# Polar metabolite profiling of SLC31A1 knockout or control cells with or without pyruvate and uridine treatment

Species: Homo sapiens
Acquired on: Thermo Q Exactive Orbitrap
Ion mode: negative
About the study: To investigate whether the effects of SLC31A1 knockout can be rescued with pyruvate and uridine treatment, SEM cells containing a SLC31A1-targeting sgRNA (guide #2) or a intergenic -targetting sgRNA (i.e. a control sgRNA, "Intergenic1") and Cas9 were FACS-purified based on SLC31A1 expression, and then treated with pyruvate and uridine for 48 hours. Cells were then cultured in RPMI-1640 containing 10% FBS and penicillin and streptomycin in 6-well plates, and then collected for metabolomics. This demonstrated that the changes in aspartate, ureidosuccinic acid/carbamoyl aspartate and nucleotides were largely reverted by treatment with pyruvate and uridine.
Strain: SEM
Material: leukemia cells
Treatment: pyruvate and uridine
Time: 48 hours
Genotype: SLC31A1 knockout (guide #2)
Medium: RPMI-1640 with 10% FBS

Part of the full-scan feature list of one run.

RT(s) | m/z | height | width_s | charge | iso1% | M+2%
636 | 424.054 | 9.8e4 | 11 | - | - | -
637 | 416.041 | 3.0e5 | 15 | - | - | -
637 | 438.982 | 2.0e5 | 15 | - | - | -
637 | 117.019 | 1.5e6 | 20 | - | - | -
637 | 437.019 | 1.2e6 | 16 | 1 | 18 | 5
637 | 88.988 | 1.1e6 | 6 | - | - | -
637 | 152.989 | 8.3e5 | 102 | - | - | -
637 | 261.025 | 8.0e5 | 12 | 1 | 9 | -
637 | 228.997 | 5.6e5 | 36 | 1 | 11 | -
637 | 119.035 | 3.8e5 | 24 | - | - | -
637 | 74.001 | 2.3e5 | 6 | - | - | -
637 | 445.054 | 2.1e5 | 12 | 1 | 10 | -
637 | 195.051 | 1.5e5 | 20 | - | - | -
637 | 121.041 | 1.4e5 | 82 | - | - | -
637 | 266.088 | 1.2e5 | 8 | - | - | -
637 | 262.057 | 1.1e5 | 7 | - | - | -
637 | 129.056 | 8.8e4 | 15 | - | - | -
637 | 449.075 | 8.4e4 | 6 | - | - | -
637 | 307.030 | 8.1e4 | 9 | - | - | -
637 | 272.041 | 7.8e4 | 11 | - | - | -
637 | 248.049 | 7.4e4 | 11 | - | - | -
638 | 467.085 | 1.5e5 | 23 | - | - | -
638 | 536.959 | 1.0e5 | 12 | - | - | -
639 | 135.025 | 1.3e6 | 21 | - | - | -
639 | 217.035 | 1.3e6 | 15 | - | - | -
639 | 135.071 | 6.2e5 | 15 | - | - | -
639 | 273.025 | 3.3e5 | 19 | - | - | -
639 | 207.025 | 3.2e5 | 11 | - | - | -
639 | 332.063 | 2.3e5 | 14 | - | - | -
639 | 197.009 | 1.4e5 | 15 | - | - | -
639 | 534.969 | 1.3e5 | 14 | - | - | -
639 | 647.007 | 1.2e5 | 9 | - | - | -
639 | 108.992 | 1.0e5 | 12 | - | - | -
639 | 228.984 | 9.4e4 | 17 | - | - | -
640 | 452.993 | 1.7e5 | 11 | 1 | 33 | -
640 | 457.996 | 1.4e5 | 12 | - | - | -
640 | 352.041 | 8.9e4 | 35 | - | - | -
640 | 135.034 | 1.3e6 | 18 | - | - | -
640 | 157.012 | 3.7e5 | 24 | - | - | -
640 | 423.053 | 3.2e5 | 20 | - | - | -
640 | 424.055 | 1.6e5 | 23 | - | - | -
640 | 306.052 | 1.6e5 | 14 | - | - | -
640 | 368.009 | 1.2e5 | 15 | - | - | -
640 | 207.093 | 1.1e5 | 15 | - | - | -
640 | 123.056 | 1.0e5 | 11 | - | - | -
640 | 120.999 | 9.5e4 | 8 | - | - | -
640 | 421.063 | 8.8e4 | 8 | - | - | -
640 | 114.056 | 8.4e4 | 11 | - | - | -
640 | 417.042 | 7.9e4 | 14 | - | - | -
641 | 423.082 | 1.9e5 | 29 | - | - | -
642 | 88.988 | 1.2e6 | 5 | - | - | -
642 | 161.036 | 1.7e5 | 17 | - | - | -
642 | 140.035 | 1.1e5 | 11 | - | - | -
642 | 118.023 | 9.5e4 | 8 | - | - | -
642 | 105.757 | 9.3e4 | 20 | - | - | -
642 | 362.084 | 7.5e4 | 21 | - | - | -
643 | 423.070 | 2.2e5 | 17 | - | - | -
643 | 378.037 | 1.1e6 | 24 | - | - | -
643 | 456.993 | 7.0e5 | 25 | - | - | -
643 | 307.048 | 5.5e5 | 20 | 1 | 12 | -
643 | 363.068 | 5.3e5 | 18 | 1 | 16 | -
643 | 135.037 | 5.0e5 | 12 | - | - | -
643 | 135.073 | 4.8e5 | 9 | - | - | -
643 | 279.053 | 4.0e5 | 20 | - | - | -
643 | 108.004 | 3.1e5 | 18 | - | - | -
643 | 135.040 | 2.8e5 | 11 | - | - | -
643 | 197.977 | 2.3e5 | 6 | - | - | -
643 | 257.981 | 1.8e5 | 5 | - | - | -
643 | 288.976 | 1.5e5 | 11 | - | - | -
643 | 317.052 | 1.4e5 | 14 | - | - | -
643 | 138.037 | 1.3e5 | 12 | - | - | -
643 | 381.037 | 1.3e5 | 27 | - | - | -
643 | 218.039 | 1.2e5 | 12 | - | - | -
643 | 527.069 | 1.1e5 | 24 | - | - | -
643 | 379.966 | 9.5e4 | 5 | - | - | -
643 | 422.797 | 9.5e4 | 7 | - | - | -
643 | 307.067 | 7.5e4 | 11 | - | - | -
645 | 99.009 | 1.0e6 | 8 | - | - | -
645 | 362.042 | 7.6e5 | 20 | - | - | -
645 | 311.062 | 7.4e5 | 17 | 1 | 13 | 6
645 | 282.020 | 4.6e5 | 12 | 2 | 20 | -
645 | 364.041 | 3.7e5 | 20 | - | - | -
645 | 164.057 | 3.0e5 | 14 | - | - | -
645 | 271.046 | 8.2e4 | 12 | - | - | -
645 | 289.033 | 7.3e4 | 12 | - | - | -
646 | 365.085 | 2.9e5 | 20 | - | - | -
646 | 317.015 | 2.4e5 | 12 | - | - | -
646 | 176.020 | 2.3e5 | 9 | - | - | -
646 | 135.038 | 2.2e5 | 9 | - | - | -
646 | 439.091 | 1.2e5 | 9 | - | - | -
646 | 120.045 | 7.7e4 | 8 | - | - | -
646 | 744.087 | 7.6e4 | 6 | - | - | -
646 | 227.021 | 7.2e4 | 6 | - | - | -
648 | 380.037 | 5.8e5 | 27 | - | - | -
648 | 134.988 | 5.7e5 | 17 | - | - | -
648 | 391.033 | 4.4e5 | 5 | - | - | -
648 | 71.014 | 3.1e5 | 58 | - | - | -
648 | 381.048 | 3.1e5 | 9 | - | - | -
648 | 197.995 | 2.7e5 | 43 | - | - | -
648 | 257.981 | 2.5e5 | 3 | - | - | -
648 | 291.084 | 1.8e5 | 24 | - | - | -
648 | 390.037 | 1.3e5 | 6 | - | - | -
648 | 153.019 | 1.2e5 | 21 | - | - | -
648 | 145.051 | 1.1e5 | 37 | - | - | -
648 | 229.035 | 1.0e5 | 15 | - | - | -
648 | 372.004 | 1.0e5 | 12 | - | - | -
648 | 422.985 | 7.8e4 | 6 | - | - | -
648 | 322.078 | 7.6e4 | 6 | - | - | -
648 | 319.068 | 7.1e4 | 9 | - | - | -
649 | 323.029 | 4.5e5 | 12 | 1 | 16 | -
649 | 505.988 | 3.5e5 | 12 | - | - | -
649 | 578.960 | 2.3e5 | 24 | 1 | 35 | -
649 | 104.035 | 1.7e5 | 14 | - | - | -
649 | 153.990 | 1.5e5 | 8 | - | - | -
649 | 96.009 | 1.3e5 | 82 | - | - | -
649 | 527.958 | 1.3e5 | 15 | 1 | 39 | -
649 | 445.063 | 1.2e5 | 12 | - | - | -
649 | 249.025 | 1.2e5 | 16 | - | - | -
649 | 149.046 | 1.1e5 | 14 | - | - | -
649 | 263.475 | 1.1e5 | 14 | - | - | -
649 | 500.971 | 1.1e5 | 8 | - | - | -
649 | 112.004 | 1.1e5 | 35 | - | - | -
649 | 442.975 | 1.0e5 | 15 | 1 | 35 | 24
649 | 185.112 | 9.5e4 | 12 | - | - | -
649 | 76.012 | 8.7e4 | 14 | - | - | -
650 | 611.020 | 1.2e5 | 9 | - | - | -
651 | 112.988 | 4.7e5 | 8 | - | - | -
651 | 807.002 | 2.2e5 | 12 | - | - | -
651 | 424.964 | 1.8e5 | 12 | 1 | 34 | -
651 | 359.990 | 1.5e5 | 11 | - | - | -
651 | 189.021 | 1.5e5 | 20 | - | - | -
651 | 355.052 | 1.0e5 | 25 | - | - | -
652 | 78.959 | 4.3e5 | 24 | - | - | -
652 | 633.000 | 2.2e5 | 12 | 1 | 18 | -
652 | 111.020 | 2.0e5 | 64 | - | - | -
652 | 177.041 | 1.2e5 | 32 | - | - | -
652 | 310.989 | 1.1e5 | 45 | - | - | -
652 | 353.010 | 7.5e4 | 17 | - | - | -
653 | 254.991 | 3.9e5 | 13 | - | - | -
654 | 351.038 | 8.2e5 | 35 | - | - | -
654 | 309.047 | 7.9e5 | 16 | 1 | 16 | -
654 | 289.115 | 2.0e5 | 11 | - | - | -
654 | 123.056 | 1.2e5 | 38 | - | - | -
654 | 197.912 | 9.9e4 | 30 | - | - | -
654 | 130.015 | 9.4e4 | 24 | - | - | -
654 | 153.946 | 8.9e4 | 9 | - | - | -
654 | 422.790 | 8.3e4 | 9 | - | - | -
654 | 482.048 | 7.9e4 | 8 | - | - | -
654 | 143.071 | 7.7e4 | 11 | - | - | -
655 | 461.058 | 4.6e5 | 14 | 1 | 22 | -
655 | 422.977 | 8.8e4 | 11 | - | - | -
655 | 362.052 | 1.4e6 | 11 | 1 | 9 | -
655 | 88.988 | 1.1e6 | 14 | - | - | -
655 | 275.041 | 6.8e5 | 14 | - | - | -
655 | 132.030 | 3.1e5 | 12 | - | - | -
655 | 335.990 | 2.3e5 | 12 | - | - | -
655 | 329.052 | 1.6e5 | 9 | - | - | -
655 | 237.125 | 1.2e5 | 5 | - | - | -
655 | 154.995 | 1.0e5 | 8 | - | - | -
655 | 251.041 | 9.9e4 | 21 | - | - | -
655 | 539.125 | 9.5e4 | 23 | - | - | -
655 | 319.045 | 8.4e4 | 12 | - | - | -
655 | 188.982 | 8.0e4 | 9 | - | - | -
657 | 263.041 | 2.4e5 | 28 | - | - | -
657 | 570.074 | 1.9e5 | 11 | - | - | -
657 | 451.073 | 7.8e5 | 14 | - | - | -
657 | 112.988 | 4.4e5 | 17 | - | - | -
657 | 335.074 | 3.9e5 | 11 | - | - | -
657 | 175.035 | 2.8e5 | 11 | - | - | -
657 | 483.043 | 2.0e5 | 15 | - | - | -
657 | 116.035 | 2.0e5 | 128 | - | - | -
657 | 134.047 | 1.9e5 | 21 | - | - | -
657 | 479.105 | 1.8e5 | 26 | - | - | -
657 | 179.020 | 1.6e5 | 8 | - | - | -
657 | 146.025 | 1.5e5 | 125 | - | - | -
657 | 227.202 | 9.7e4 | 7 | - | - | -
657 | 350.976 | 8.7e4 | 11 | - | - | -
657 | 134.025 | 8.4e4 | 18 | - | - | -
657 | 155.035 | 7.2e4 | 6 | - | - | -
658 | 281.052 | 3.0e5 | 33 | - | - | -
658 | 241.012 | 4.6e5 | 9 | 1 | 8 | -
658 | 379.088 | 2.8e5 | 61 | - | - | -
658 | 299.041 | 2.8e5 | 11 | 1 | 8 | -
658 | 351.057 | 1.3e5 | 21 | - | - | -
658 | 221.030 | 1.3e5 | 20 | - | - | -
658 | 276.044 | 8.7e4 | 6 | - | - | -
658 | 152.036 | 7.4e4 | 11 | - | - | -
660 | 391.033 | 4.8e5 | 3 | - | - | -
660 | 357.047 | 1.5e5 | 13 | 1 | 12 | -
660 | 503.055 | 7.4e4 | 6 | - | - | -
660 | 259.023 | 7.3e4 | 12 | - | - | -
660 | 452.076 | 1.6e5 | 12 | - | - | -
660 | 417.068 | 1.5e5 | 21 | - | - | -
660 | 198.060 | 1.2e5 | 47 | - | - | -
660 | 154.996 | 1.2e5 | 6 | - | - | -
660 | 84.009 | 8.7e4 | 23 | - | - | -
660 | 439.072 | 7.4e4 | 6 | - | - | -
660 | 289.057 | 7.3e4 | 14 | - | - | -
661 | 135.036 | 4.7e5 | 20 | - | - | -
661 | 134.988 | 2.4e5 | 14 | - | - | -
661 | 350.042 | 1.9e5 | 24 | - | - | -
661 | 135.073 | 1.8e5 | 5 | - | - | -
661 | 433.063 | 1.7e5 | 20 | - | - | -
661 | 557.082 | 1.6e5 | 14 | 1 | 25 | -
661 | 295.031 | 1.4e5 | 3 | - | - | -
661 | 539.069 | 1.3e5 | 11 | - | - | -
661 | 406.044 | 9.8e4 | 13 | - | - | -
661 | 115.040 | 9.7e4 | 12 | - | - | -
663 | 505.084 | 1.5e5 | 20 | - | - | -
663 | 404.028 | 7.9e4 | 23 | - | - | -
663 | 135.056 | 2.2e5 | 32 | - | - | -
663 | 270.992 | 1.0e5 | 3 | - | - | -
663 | 313.021 | 8.0e4 | 8 | - | - | -
663 | 353.054 | 7.9e4 | 30 | - | - | -
664 | 117.019 | 9.5e5 | 155 | - | - | -
664 | 87.009 | 6.7e5 | 9 | - | - | -
664 | 153.990 | 1.7e5 | 11 | - | - | -
664 | 124.040 | 1.2e5 | 11 | - | - | -
664 | 275.013 | 1.1e5 | 15 | - | - | -
664 | 187.025 | 9.8e4 | 24 | - | - | -
664 | 239.004 | 9.4e4 | 23 | - | - | -
664 | 88.040 | 8.4e4 | 23 | - | - | -
664 | 139.004 | 8.3e4 | 43 | - | - | -
664 | 139.994 | 8.2e4 | 8 | - | - | -
664 | 435.114 | 8.0e4 | 24 | - | - | -
664 | 135.041 | 7.5e4 | 6 | - | - | -
666 | 303.084 | 3.2e5 | 11 | 1 | 20 | -
666 | 149.009 | 7.9e5 | 14 | - | - | -
666 | 154.003 | 1.8e5 | 14 | - | - | -
666 | 285.073 | 1.7e5 | 10 | - | - | -
666 | 206.031 | 1.6e5 | 17 | - | - | -
666 | 160.025 | 1.1e5 | 28 | - | - | -
668 | 334.011 | 1.4e6 | 9 | - | - | -
668 | 246.990 | 6.0e5 | 5 | - | - | -
668 | 343.031 | 3.6e5 | 18 | - | - | -
668 | 291.017 | 3.6e5 | 13 | - | - | -
668 | 263.022 | 3.1e5 | 10 | - | - | -
668 | 184.986 | 3.1e5 | 18 | - | - | -
668 | 368.978 | 1.3e5 | 11 | - | - | -
668 | 245.994 | 1.2e5 | 7 | - | - | -
668 | 290.021 | 9.9e4 | 13 | - | - | -
668 | 166.054 | 8.9e4 | 14 | - | - | -
668 | 129.039 | 8.4e4 | 12 | - | - | -
668 | 112.999 | 8.1e4 | 23 | - | - | -
668 | 280.961 | 7.7e4 | 6 | - | - | -
668 | 262.026 | 7.5e4 | 11 | - | - | -
668 | 201.004 | 7.1e4 | 9 | - | - | -
669 | 365.018 | 1.0e5 | 11 | - | - | -
669 | 197.977 | 2.7e5 | 26 | - | - | -
669 | 235.046 | 1.8e5 | 18 | - | - | -
671 | 108.004 | 3.3e5 | 23 | - | - | -
671 | 119.035 | 1.7e5 | 6 | - | - | -
671 | 322.045 | 1.5e5 | 13 | - | - | -
671 | 249.062 | 9.5e4 | 15 | - | - | -
671 | 164.057 | 7.7e4 | 11 | - | - | -
672 | 426.070 | 3.8e5 | 25 | - | - | -
672 | 135.036 | 2.9e5 | 9 | - | - | -
672 | 135.025 | 2.4e5 | 11 | - | - | -
672 | 168.981 | 2.2e5 | 12 | - | - | -
672 | 610.036 | 1.5e5 | 11 | 1 | 24 | -
672 | 197.913 | 1.3e5 | 25 | - | - | -
674 | 265.057 | 2.6e5 | 14 | - | - | -
674 | 365.036 | 2.2e5 | 9 | 1 | 20 | -
674 | 395.027 | 1.4e5 | 14 | - | - | -
674 | 541.085 | 1.3e5 | 23 | - | - | -
674 | 135.072 | 1.2e5 | 11 | - | - | -
674 | 153.946 | 9.8e4 | 18 | - | - | -
674 | 185.112 | 9.6e4 | 44 | - | - | -
674 | 150.002 | 9.2e4 | 31 | - | - | -
674 | 188.020 | 9.1e4 | 17 | - | - | -
674 | 115.076 | 7.7e4 | 11 | - | - | -
674 | 441.090 | 7.6e4 | 21 | - | - | -
674 | 381.079 | 7.1e4 | 21 | - | - | -
675 | 461.094 | 8.4e4 | 41 | - | - | -
675 | 159.030 | 8.1e4 | 21 | - | - | -
675 | 171.067 | 7.4e4 | 8 | - | - | -
675 | 102.020 | 7.2e4 | 11 | - | - | -
676 | 495.044 | 1.0e5 | 9 | - | - | -
676 | 286.029 | 7.7e4 | 12 | - | - | -
677 | 483.044 | 5.0e5 | 7 | - | - | -
677 | 268.039 | 3.8e5 | 13 | 1 | 22 | -
677 | 197.977 | 3.0e5 | 25 | - | - | -
677 | 295.067 | 2.0e5 | 21 | - | - | -
677 | 134.047 | 1.3e5 | 61 | - | - | -
677 | 154.996 | 1.3e5 | 11 | - | - | -
677 | 241.035 | 1.2e5 | 12 | - | - | -
677 | 482.047 | 9.3e4 | 9 | - | - | -
677 | 408.059 | 8.9e4 | 46 | - | - | -
677 | 439.074 | 8.3e4 | 23 | - | - | -
677 | 115.040 | 8.0e4 | 12 | - | - | -
677 | 427.074 | 7.5e4 | 13 | - | - | -
678 | 291.053 | 1.6e5 | 16 | - | - | -
678 | 523.074 | 8.5e4 | 29 | - | - | -
678 | 96.970 | 1.3e6 | 87 | - | - | -
678 | 100.988 | 4.8e5 | 6 | - | - | -
678 | 485.059 | 3.6e5 | 6 | - | - | -
678 | 154.003 | 2.2e5 | 9 | - | - | -
678 | 172.958 | 9.3e4 | 17 | - | - | -
678 | 165.032 | 8.5e4 | 8 | - | - | -
678 | 157.014 | 8.5e4 | 17 | - | - | -
678 | 130.015 | 8.4e4 | 17 | - | - | -
678 | 353.054 | 8.0e4 | 12 | - | - | -
679 | 417.052 | 1.4e5 | 8 | - | - | -
679 | 439.033 | 1.2e5 | 14 | - | - | -
680 | 279.036 | 1.4e6 | 11 | 1 | 10 | 3
680 | 381.049 | 1.1e6 | 13 | 1 | 13 | -
680 | 424.043 | 7.8e5 | 7 | - | - | -
680 | 285.025 | 7.0e5 | 14 | - | - | -
680 | 305.052 | 4.6e5 | 14 | - | - | -
680 | 337.022 | 4.5e5 | 6 | 1 | 6 | -
680 | 193.035 | 3.8e5 | 15 | - | - | -
680 | 477.069 | 2.1e5 | 10 | - | - | -
680 | 127.999 | 1.5e5 | 64 | - | - | -
680 | 336.026 | 1.2e5 | 6 | - | - | -
680 | 484.063 | 1.2e5 | 5 | - | - | -
680 | 439.053 | 1.1e5 | 8 | - | - | -
680 | 237.025 | 1.1e5 | 13 | - | - | -
680 | 338.967 | 1.1e5 | 14 | - | - | -
680 | 643.120 | 1.1e5 | 12 | 1 | 19 | 17
680 | 135.036 | 1.1e5 | 6 | - | - | -
680 | 174.041 | 1.1e5 | 55 | - | - | -
680 | 144.030 | 1.0e5 | 18 | - | - | -
680 | 440.998 | 9.7e4 | 6 | - | - | -
680 | 497.059 | 9.3e4 | 8 | - | - | -
680 | 383.065 | 8.5e4 | 8 | - | - | -
681 | 87.009 | 9.0e5 | 9 | - | - | -
681 | 426.058 | 5.8e5 | 11 | - | - | -
681 | 301.020 | 3.1e5 | 11 | - | - | -
681 | 380.052 | 2.9e5 | 11 | - | - | -
681 | 245.030 | 2.5e5 | 21 | - | - | -
681 | 88.985 | 2.3e5 | 5 | - | - | -
681 | 336.057 | 1.8e5 | 31 | - | - | -
681 | 148.033 | 1.6e5 | 15 | - | - | -
681 | 165.046 | 1.5e5 | 18 | - | - | -
681 | 391.053 | 1.4e5 | 26 | - | - | -
681 | 153.019 | 8.6e4 | 25 | - | - | -
681 | 165.050 | 8.4e4 | 6 | - | - | -
681 | 486.062 | 8.1e4 | 8 | - | - | -
681 | 287.041 | 8.0e4 | 5 | - | - | -
681 | 397.042 | 7.9e4 | 12 | - | - | -
681 | 161.046 | 7.7e4 | 25 | - | - | -
681 | 424.054 | 7.7e4 | 17 | - | - | -
681 | 117.991 | 7.5e4 | 6 | - | - | -
681 | 164.984 | 7.2e4 | 8 | - | - | -
683 | 441.050 | 3.5e5 | 12 | - | - | -
683 | 410.103 | 2.1e5 | 24 | - | - | -
683 | 171.103 | 1.0e5 | 44 | - | - | -
683 | 129.039 | 9.6e4 | 12 | - | - | -
683 | 149.046 | 7.9e4 | 40 | - | - | -
683 | 273.062 | 7.7e4 | 11 | - | - | -
683 | 223.046 | 7.4e4 | 3 | - | - | -
683 | 247.007 | 7.2e4 | 8 | - | - | -
683 | 152.035 | 7.2e4 | 12 | - | - | -
684 | 399.058 | 1.0e5 | 33 | 1 | 13 | -
684 | 100.988 | 6.8e5 | 6 | - | - | -
684 | 254.991 | 2.8e5 | 16 | - | - | -
684 | 89.010 | 2.7e5 | 15 | - | - | -
684 | 340.982 | 2.3e5 | 17 | - | - | -
684 | 362.085 | 2.3e5 | 15 | - | - | -
684 | 143.108 | 1.7e5 | 420 | - | - | -
684 | 165.035 | 1.5e5 | 6 | - | - | -
684 | 198.060 | 1.2e5 | 15 | - | - | -
684 | 439.021 | 1.1e5 | 11 | - | - | -
684 | 130.966 | 1.0e5 | 14 | - | - | -
684 | 161.026 | 1.0e5 | 15 | - | - | -
684 | 375.057 | 9.6e4 | 29 | - | - | -
684 | 139.994 | 8.2e4 | 20 | - | - | -
684 | 94.030 | 7.4e4 | 6 | - | - | -
686 | 345.058 | 8.7e4 | 20 | - | - | -
686 | 283.067 | 7.2e4 | 11 | - | - | -
686 | 298.917 | 1.4e6 | 8 | 1 | 11 | 4
686 | 306.015 | 1.3e6 | 8 | - | - | -
686 | 304.996 | 9.7e5 | 9 | 1 | 7 | -
686 | 128.968 | 6.7e5 | 14 | - | - | -
686 | 263.022 | 4.1e5 | 8 | 1 | 9 | -
686 | 322.971 | 4.0e5 | 9 | 1 | 6 | -
686 | 290.948 | 3.7e5 | 12 | 1 | 15 | 17
686 | 233.011 | 2.7e5 | 8 | - | - | -
686 | 304.000 | 2.4e5 | 5 | - | - | -
686 | 132.995 | 2.4e5 | 17 | - | - | -
686 | 204.980 | 2.3e5 | 9 | - | - | -
686 | 200.953 | 2.3e5 | 11 | - | - | -
686 | 365.017 | 2.2e5 | 8 | 1 | 6 | -
686 | 235.027 | 2.1e5 | 15 | - | - | -
686 | 261.006 | 1.9e5 | 11 | - | - | -
686 | 245.011 | 1.6e5 | 9 | - | - | -
686 | 443.014 | 1.6e5 | 11 | - | - | -
686 | 202.941 | 1.6e5 | 11 | - | - | -
686 | 418.959 | 1.5e5 | 9 | 1 | 11 | -
686 | 410.991 | 1.5e5 | 11 | 1 | 19 | 24
686 | 320.994 | 1.4e5 | 9 | 1 | 30 | -
686 | 226.932 | 1.3e5 | 4 | - | - | -
686 | 429.059 | 1.1e5 | 11 | - | - | -
686 | 232.010 | 1.0e5 | 18 | - | - | -
686 | 269.015 | 9.4e4 | 8 | - | - | -
686 | 242.176 | 9.4e4 | 5 | - | - | -
686 | 262.025 | 9.0e4 | 8 | - | - | -
686 | 281.015 | 7.7e4 | 25 | - | - | -
686 | 376.895 | 7.5e4 | 5 | - | - | -
686 | 191.037 | 7.4e4 | 6 | - | - | -
